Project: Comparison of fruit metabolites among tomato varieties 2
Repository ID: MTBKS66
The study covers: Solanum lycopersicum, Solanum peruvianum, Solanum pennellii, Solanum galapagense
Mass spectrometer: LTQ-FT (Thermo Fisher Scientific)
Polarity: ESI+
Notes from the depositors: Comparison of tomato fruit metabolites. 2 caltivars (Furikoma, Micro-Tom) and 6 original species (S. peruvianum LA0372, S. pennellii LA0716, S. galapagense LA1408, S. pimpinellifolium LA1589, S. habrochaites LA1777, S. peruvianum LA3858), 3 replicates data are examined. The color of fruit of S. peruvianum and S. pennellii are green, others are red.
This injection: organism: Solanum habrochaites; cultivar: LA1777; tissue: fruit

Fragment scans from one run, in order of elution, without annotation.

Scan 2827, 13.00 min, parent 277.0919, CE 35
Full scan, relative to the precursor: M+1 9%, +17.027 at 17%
263.145	39
261.090	39
259.168	241
254.227	54
249.103	135
235.295	356
232.188	142
231.087	131
219.135	39
205.197	37
187.159	57
177.088	37
176.061	40
175.073	30
115.120	999

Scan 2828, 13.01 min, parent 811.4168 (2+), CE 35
1223.575	29
1222.529	90
1221.509	39
1166.502	68
1165.518	201
1164.508	85
1066.408	81
1065.416	24
995.522	46
994.548	21
802.509	27
794.369	64
793.565	95
788.589	290
737.468	367
736.798	999
728.012	41
723.021	155
680.995	131
680.213	540
671.457	24
666.498	113
665.845	43
538.360	22
456.196	25
308.228	33

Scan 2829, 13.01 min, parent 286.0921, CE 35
277.710	29
268.064	559
250.087	766
154.128	27
153.052	20
127.136	57
124.055	999
109.041	45
106.118	60

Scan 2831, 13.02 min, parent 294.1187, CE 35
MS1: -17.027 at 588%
277.057	26
276.219	47
249.054	999

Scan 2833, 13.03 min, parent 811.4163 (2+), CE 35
1359.539	22
1223.524	24
1222.525	60
1221.488	26
1166.465	58
1165.482	165
1164.501	64
1066.405	64
1065.370	46
995.497	30
802.462	25
793.617	87
789.530	35
788.474	265
737.078	999
736.463	222
728.487	37
727.781	36
722.978	149
680.984	179
680.265	487
666.366	122
665.690	25

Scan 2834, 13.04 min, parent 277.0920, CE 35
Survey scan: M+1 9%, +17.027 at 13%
271.288	101
269.030	321
267.918	447
265.895	84
261.165	87
259.101	999
256.991	64
254.249	79
251.294	133
249.198	793
247.073	49
235.046	869
232.251	317
231.048	632
228.158	100
219.014	191
216.894	82
215.185	67
205.138	148
193.187	56
187.085	113
177.121	216
175.177	260
163.115	62
149.003	46
136.980	63
115.097	886
95.040	85

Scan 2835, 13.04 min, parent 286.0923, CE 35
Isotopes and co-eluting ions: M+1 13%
268.165	384
250.022	542
127.132	41
124.026	999
109.042	40
106.048	38

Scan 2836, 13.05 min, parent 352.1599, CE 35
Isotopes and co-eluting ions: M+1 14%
344.379	104
342.914	500
334.270	879
330.248	144
323.942	128
320.697	51
316.150	203
311.242	119
307.947	176
307.328	53
299.162	49
295.995	49
293.231	72
290.092	124
288.968	70
282.163	44
278.781	101
271.263	110
269.196	99
265.245	127
264.329	172
235.282	117
201.074	65
195.191	60
190.101	999
155.953	55
114.893	64
108.959	70

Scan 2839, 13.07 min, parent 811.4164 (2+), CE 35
1223.559	21
1222.557	69
1221.642	40
1166.477	58
1165.547	169
1164.676	104
1066.431	70
1065.428	49
995.449	38
794.018	85
793.321	46
788.524	240
737.478	293
736.777	999
728.642	30
727.820	41
723.476	55
722.814	111
680.972	146
680.229	482
666.912	55
666.134	94
308.251	25

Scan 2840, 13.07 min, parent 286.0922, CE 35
268.107	453
250.107	601
232.069	20
154.179	35
153.118	27
127.130	48
124.055	999
109.076	32
106.116	38

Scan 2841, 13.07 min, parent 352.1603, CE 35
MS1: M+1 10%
346.178	91
344.391	42
343.146	367
341.350	66
335.317	255
334.068	513
330.865	94
329.771	49
328.895	114
320.284	191
314.248	60
308.716	153
307.854	173
304.675	56
291.741	42
289.018	55
283.159	76
280.888	83
263.070	52
262.024	94
260.852	46
260.182	37
243.297	56
235.145	97
190.082	999
172.209	122
161.973	45
144.101	124

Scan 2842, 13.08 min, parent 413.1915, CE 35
396.251	123
329.219	42
251.121	999
234.148	270
163.071	148

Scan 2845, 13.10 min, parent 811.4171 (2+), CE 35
1223.563	34
1222.575	67
1221.714	53
1166.602	74
1165.587	202
1164.637	84
1067.478	25
1066.543	71
1065.451	38
995.396	41
802.240	47
794.157	81
793.437	81
788.596	260
737.482	424
736.793	999
728.026	72
723.410	51
722.792	164
681.388	27
680.394	672
679.681	33
666.977	43
666.232	146
538.253	23
456.305	28
439.354	20
308.211	39

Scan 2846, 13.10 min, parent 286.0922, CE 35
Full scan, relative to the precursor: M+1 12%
268.110	455
250.051	696
154.147	89
153.062	92
127.160	44
124.085	999
109.086	44
106.131	39

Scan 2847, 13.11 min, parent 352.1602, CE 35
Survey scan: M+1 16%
343.841	231
342.933	999
338.144	49
334.856	229
334.083	613
328.064	34
324.052	46
316.907	41
316.236	62
306.379	52
299.901	35
299.195	171
289.936	44
286.206	47
271.083	125
264.218	83
262.902	37
262.078	121
255.730	74
251.260	42
237.161	102
221.179	50
220.198	54
217.226	53
190.978	81
190.123	950
160.094	37
147.170	84

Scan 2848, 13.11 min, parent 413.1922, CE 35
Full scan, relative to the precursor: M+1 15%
396.179	151
329.237	33
251.174	999
234.094	257
163.075	133

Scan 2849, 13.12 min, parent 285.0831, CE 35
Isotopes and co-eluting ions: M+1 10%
153.066	999

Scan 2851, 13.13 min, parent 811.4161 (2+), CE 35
1359.644	20
1223.574	37
1222.430	92
1221.466	39
1166.460	56
1165.534	157
1164.634	93
1067.476	24
1066.455	77
1065.450	46
995.426	39
802.177	34
793.675	103
788.547	226
737.485	319
736.755	999
728.010	74
723.651	49
722.792	132
681.359	28
680.482	503
679.808	102
671.675	24
666.869	39
666.149	146

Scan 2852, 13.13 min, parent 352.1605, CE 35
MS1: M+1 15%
343.743	373
342.860	999
335.291	114
334.238	509
329.760	198
325.152	60
324.370	73
322.401	65
321.654	77
320.971	66
320.275	147
316.119	100
307.250	108
301.286	124
297.199	47
294.057	75
293.058	50
289.849	61
289.125	232
277.063	52
271.006	55
265.205	78
237.025	102
231.198	40
199.933	63
190.123	753
155.112	76
144.169	118

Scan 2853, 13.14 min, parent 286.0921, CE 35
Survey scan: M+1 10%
268.101	718
250.095	999
196.083	21
154.112	48
153.085	35
127.061	45
124.036	854
109.047	63
106.139	68

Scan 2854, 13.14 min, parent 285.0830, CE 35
268.153	21
267.178	31
223.075	41
197.183	26
153.069	999
123.166	26

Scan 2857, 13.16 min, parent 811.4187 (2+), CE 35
1223.514	41
1222.478	114
1221.500	31
1166.482	59
1165.536	194
1164.649	84
1067.468	24
1066.440	113
1065.435	45
995.373	46
994.374	21
802.173	45
794.554	42
793.646	131
788.876	72
788.272	201
737.482	399
736.755	999
728.119	82
723.471	46
722.721	132
681.483	37
680.375	588
671.588	24
666.377	198
456.150	20
308.197	21

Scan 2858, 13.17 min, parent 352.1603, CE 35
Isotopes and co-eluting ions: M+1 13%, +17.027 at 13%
343.784	65
342.912	391
340.168	111
335.044	35
334.092	240
329.954	54
324.027	31
321.853	38
320.108	68
316.187	25
311.175	33
292.314	30
288.331	77
271.070	86
262.105	22
230.959	30
208.267	35
190.157	999
188.974	21
188.237	22
172.153	30
144.130	117
102.075	24

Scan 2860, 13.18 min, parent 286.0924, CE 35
276.977	29
268.078	826
250.074	999
240.236	21
127.068	66
124.054	810
109.047	72
106.081	70

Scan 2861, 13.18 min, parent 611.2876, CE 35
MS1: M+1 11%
594.223	29
593.213	122
579.279	393
578.595	44
450.328	999
449.250	756
448.252	143
438.240	133
437.264	85
436.216	51
414.329	24
399.310	861
398.278	662
397.259	338
370.271	90
369.164	54
368.217	45
367.209	97
366.250	73
365.202	52
238.152	33
237.165	76
236.155	67
225.253	21
224.163	26
197.180	33
196.135	102
195.090	143

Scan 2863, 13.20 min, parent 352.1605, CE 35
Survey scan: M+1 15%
343.216	158
335.302	20
334.145	76
329.679	21
327.217	23
306.989	27
300.830	22
271.229	28
264.962	20
262.075	23
190.113	999
188.118	31
172.004	95
144.148	90

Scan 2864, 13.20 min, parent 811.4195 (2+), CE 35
1223.519	35
1222.586	67
1221.627	36
1166.500	71
1165.528	137
1164.784	99
1066.409	61
1065.445	51
995.499	30
994.395	30
802.112	39
794.476	32
793.708	114
788.483	213
737.511	316
736.753	999
728.139	59
723.429	43
722.771	114
680.972	151
680.249	509
667.084	35
666.264	109
308.244	21

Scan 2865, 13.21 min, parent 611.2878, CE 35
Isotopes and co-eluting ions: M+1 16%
594.324	41
593.222	100
579.331	342
578.723	83
450.219	999
449.184	645
448.166	174
438.283	150
437.221	95
436.301	55
435.406	39
399.271	868
398.247	609
397.215	290
370.298	86
369.152	78
368.201	61
367.236	107
366.266	77
365.269	64
238.197	30
237.221	49
236.225	55
197.243	32
196.194	78
195.060	135
175.218	28
174.208	29

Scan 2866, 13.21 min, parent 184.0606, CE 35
166.032	999

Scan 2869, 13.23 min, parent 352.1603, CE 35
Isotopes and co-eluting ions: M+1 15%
344.388	122
342.793	174
335.081	50
334.154	124
328.083	28
325.036	31
324.213	35
318.980	23
306.363	45
290.312	48
288.291	35
278.231	46
271.196	40
246.179	26
190.031	999
188.114	66
172.104	60
170.004	48

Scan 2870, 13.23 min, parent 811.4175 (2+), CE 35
1223.617	23
1222.519	74
1221.527	33
1166.627	41
1165.522	187
1164.553	79
1067.469	29
1066.414	76
1065.362	51
995.423	42
802.130	40
794.481	46
793.665	101
788.570	205
737.474	364
736.795	999
728.319	42
727.673	31
723.601	65
722.816	145
680.997	165
680.251	480
671.854	25
666.935	42
666.268	109
308.315	25

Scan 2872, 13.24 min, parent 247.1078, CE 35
219.141	461
218.163	29
177.141	999

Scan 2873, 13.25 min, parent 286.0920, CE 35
268.094	705
250.093	999
127.098	57
124.044	583
109.091	54
106.072	47
97.000	24

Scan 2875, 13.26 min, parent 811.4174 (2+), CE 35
1223.635	22
1222.499	67
1221.483	35
1166.558	58
1165.535	146
1164.442	71
1067.452	21
1066.423	49
1065.449	41
995.426	28
994.436	21
802.261	28
793.824	96
789.006	59
788.319	105
737.958	28
736.920	999
728.631	22
727.843	37
723.577	38
722.834	102
680.565	380
679.933	120
666.357	136
308.132	26

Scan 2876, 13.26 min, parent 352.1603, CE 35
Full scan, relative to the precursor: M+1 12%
346.096	25
344.225	58
343.220	238
337.189	78
336.099	50
334.361	196
329.655	36
325.013	26
324.239	45
321.032	29
311.196	21
308.150	53
300.196	23
288.250	56
246.082	23
192.225	28
190.170	999
188.134	180
182.103	21
172.137	56

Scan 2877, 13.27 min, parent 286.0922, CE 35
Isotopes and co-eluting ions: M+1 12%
268.050	705
250.064	999
127.118	50
124.044	572
106.140	70

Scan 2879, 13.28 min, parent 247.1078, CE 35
219.180	468
218.107	32
177.174	999
136.167	29

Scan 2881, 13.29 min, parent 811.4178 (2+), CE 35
1222.572	74
1221.523	29
1166.599	47
1165.554	128
1164.609	77
1066.462	48
1065.530	26
995.486	27
994.423	21
802.222	33
794.413	26
793.584	72
788.503	181
737.957	70
736.891	999
728.369	25
727.699	25
722.941	158
681.009	126
680.261	431
666.860	28
666.198	101

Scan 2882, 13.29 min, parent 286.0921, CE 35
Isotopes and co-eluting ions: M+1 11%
268.109	694
250.144	999
127.092	62
124.143	574
109.114	59
106.035	63

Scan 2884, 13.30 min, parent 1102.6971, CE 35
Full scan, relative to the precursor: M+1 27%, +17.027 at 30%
1084.547	509
1074.808	52
1044.406	232
989.453	92
971.270	68
893.437	71
892.360	53
891.268	40
860.387	29
666.273	999
665.244	735
648.343	280
647.221	170
638.037	31
633.167	36
632.211	26
608.388	134
607.391	27
515.161	30
514.205	39
505.358	45
504.319	54
487.231	64
486.194	201
485.186	125
456.069	32
391.318	38
339.373	120

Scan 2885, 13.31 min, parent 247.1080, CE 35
229.129	23
219.132	443
218.163	41
177.132	999

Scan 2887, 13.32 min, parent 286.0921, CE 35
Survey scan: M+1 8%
268.092	742
250.050	999
232.189	21
127.080	62
124.032	536
109.043	52
106.077	54

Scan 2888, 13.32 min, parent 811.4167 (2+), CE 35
1223.661	34
1222.637	58
1221.581	28
1166.580	43
1165.474	174
1164.486	86
1066.410	73
1065.450	29
995.435	31
994.319	21
802.175	73
794.495	21
793.708	66
788.471	161
737.963	45
737.019	999
736.364	131
728.094	40
723.622	57
722.813	100
681.373	36
680.367	549
666.481	139

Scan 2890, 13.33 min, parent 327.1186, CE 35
319.185	22
317.389	30
309.979	48
308.952	230
304.046	34
292.273	22
290.970	26
284.065	113
283.069	117
271.053	35
270.166	35
267.900	28
251.912	23
251.002	999
248.988	23
233.115	67
228.173	23
215.169	57
195.171	283
194.121	190
175.029	226
165.082	29
135.904	21
99.037	36

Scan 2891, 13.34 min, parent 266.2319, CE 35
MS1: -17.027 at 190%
258.277	30
257.227	564
255.018	20
250.980	35
250.239	62
249.176	192
248.154	839
238.995	35
238.061	999
230.152	32
225.022	27
223.190	111
222.239	86
220.227	116
219.090	31
217.974	27
202.926	69
202.050	449
195.136	70
185.875	29
180.202	26
178.212	22
174.139	51
167.123	71
165.947	82
137.995	39

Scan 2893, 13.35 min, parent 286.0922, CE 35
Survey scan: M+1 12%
268.111	714
250.106	999
127.087	59
124.072	561
109.062	63
106.095	51
97.107	21

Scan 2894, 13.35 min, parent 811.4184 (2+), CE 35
1222.443	91
1221.432	39
1166.594	40
1165.582	202
1164.541	78
1066.447	95
1065.456	38
995.291	41
994.281	37
801.944	25
794.385	25
793.565	126
788.510	281
737.510	326
736.740	999
728.156	84
723.516	48
722.727	107
680.964	185
680.230	508
666.891	29
666.226	181
626.393	20
456.192	28
308.219	35

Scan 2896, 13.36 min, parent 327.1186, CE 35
319.006	46
317.947	159
309.078	78
305.044	21
298.959	23
291.058	47
284.059	128
283.325	90
282.017	33
281.010	24
277.315	29
271.291	28
270.138	24
260.886	34
250.965	999
238.986	24
233.092	40
229.124	24
216.267	25
215.053	74
194.175	49
174.988	181
144.975	22
98.878	22

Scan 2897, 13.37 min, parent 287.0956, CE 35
278.741	28
277.868	20
269.111	659
268.117	161
251.106	999
250.101	223
233.201	23
128.171	23
127.169	32
125.072	293
124.026	336
109.021	35
106.099	31

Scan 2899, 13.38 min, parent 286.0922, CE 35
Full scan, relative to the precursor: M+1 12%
268.083	699
250.052	999
127.026	51
124.017	523
109.104	69

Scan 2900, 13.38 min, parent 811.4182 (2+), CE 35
1223.676	40
1222.569	87
1221.607	38
1166.577	63
1165.551	234
1164.546	117
1066.518	87
1065.506	53
995.522	38
994.481	34
802.137	47
794.541	36
793.628	108
788.527	226
737.471	358
736.794	999
728.319	44
727.628	30
723.085	131
722.378	39
681.516	27
680.897	126
680.264	544
671.417	26
666.898	55
666.182	143
